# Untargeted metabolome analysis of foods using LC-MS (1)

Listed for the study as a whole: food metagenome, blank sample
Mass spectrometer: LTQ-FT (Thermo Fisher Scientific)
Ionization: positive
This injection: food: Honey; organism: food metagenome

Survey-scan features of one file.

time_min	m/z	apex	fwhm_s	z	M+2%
8.22	195.087	7.1e3	222	-	-
8.29	569.502	9.6e3	31	-	-
8.29	569.254	8.4e3	19	-	-
8.36	528.991	5.9e3	34	-	-
8.36	529.240	5.4e3	27	-	-
8.36	671.051	4.8e3	20	-	-
8.43	514.232	6.9e3	31	-	-
8.51	324.206	3.1e4	251	-	-
8.59	397.691	2.4e4	30	-	-
8.59	750.201	1.1e4	55	-	-
8.59	198.185	8.8e3	241	-	-
8.59	528.740	6.0e3	47	-	-
8.66	562.069	9.5e3	45	-	-
8.66	517.714	9.5e3	52	-	-
8.66	478.717	7.0e3	19	-	-
8.66	569.244	6.7e3	25	-	-
8.66	481.132	5.8e3	34	-	-
8.74	677.027	8.3e3	39	-	-
8.80	731.306	1.0e4	21	-	-
8.80	199.988	9.1e3	244	-	-
8.80	615.790	5.7e3	21	-	-
8.86	585.250	1.4e4	21	-	-
8.86	964.827	1.0e4	55	-	-
8.93	182.985	5.5e3	242	-	-
9.00	649.218	7.4e3	82	-	-
9.00	283.263	6.0e3	241	-	-
9.00	558.901	5.3e3	24	-	-
9.43	575.266	7.4e4	23	-	-
9.48	610.564	6.6e4	25	-	-
9.48	447.425	6.0e4	14	-	-
9.48	306.049	4.8e4	28	-	-
9.53	671.967	5.9e4	26	-	-
9.53	185.023	5.1e4	22	-	-
9.53	613.684	4.5e4	18	-	-
9.53	615.788	4.5e4	31	-	-
9.53	301.949	2.2e4	16	-	-
9.58	516.971	7.5e4	22	-	-
9.61	151.035	6.9e4	25	-	-
9.61	613.695	2.8e4	17	-	-
9.87	330.152	3.2e4	17	-	-
9.87	249.126	2.4e4	17	-	-
9.96	497.246	1.9e4	19	-	-
10.05	1144.377	4.4e4	34	1	-
10.05	1054.346	3.5e4	27	-	-
10.05	1225.911	2.6e4	19	-	-
10.05	391.283	2.4e4	43	-	-
10.12	317.139	4.2e4	23	-	-
10.19	458.250	2.4e4	18	-	-
10.26	765.361	7.0e4	17	-	-
10.26	345.201	6.2e4	31	-	-
10.26	175.599	5.5e4	26	-	-
10.26	277.139	4.9e4	17	-	-
10.26	453.207	4.8e4	21	-	-
10.26	1106.407	4.1e4	17	-	-
10.26	1299.981	3.6e4	18	-	-
10.26	324.206	3.0e4	46	-	-
10.26	227.107	2.7e4	17	-	-
10.26	562.507	1.1e4	36	-	-
10.35	982.831	7.2e4	26	-	-
10.35	1063.356	7.0e4	21	2	-
10.35	166.594	4.7e4	22	-	-
10.35	973.825	4.5e4	22	-	-
10.35	1144.888	3.8e4	31	-	-
10.35	748.642	3.6e4	27	-	-
10.40	811.269	5.8e4	23	-	-
10.40	847.234	3.4e4	14	-	-
10.40	978.826	2.5e4	18	-	-
10.40	846.064	2.0e4	31	-	-
10.48	928.259	5.1e4	23	-	-
10.48	988.861	5.0e4	15	-	-
10.48	831.261	3.9e4	14	-	-
10.48	504.192	3.6e4	23	-	-
10.53	932.273	5.3e4	18	-	-
10.53	337.172	5.2e4	23	-	-
10.53	175.119	3.3e4	18	-	-
10.58	858.234	4.7e4	18	-	-
10.65	934.197	3.5e4	16	-	-
10.65	342.140	2.7e4	34	-	-
10.72	578.768	6.5e4	15	-	-
10.72	342.861	6.3e4	19	-	-
10.72	429.241	2.7e4	22	-	-
10.79	914.618	7.0e4	15	-	-
10.79	596.742	6.4e4	19	-	-
10.79	962.237	6.0e4	56	-	-
10.79	190.912	5.9e4	23	-	-
10.79	612.643	5.5e4	33	-	-
10.85	363.068	7.0e4	28	-	-
10.85	444.794	6.4e4	19	-	-
10.85	360.832	4.4e4	19	-	-
10.85	168.929	4.2e4	15	-	-
10.85	897.590	3.0e4	15	-	-
10.90	380.095	5.1e4	28	-	-
10.90	460.342	3.6e4	44	-	-
10.90	615.787	3.0e4	39	-	-
10.97	1124.100	3.9e4	50	-	-
10.97	561.194	3.9e4	56	-	-
11.05	290.063	7.6e4	17	-	-
11.13	1298.430	6.4e4	25	-	-
11.19	723.190	6.1e4	13	-	-
11.19	1089.319	4.6e4	15	-	-
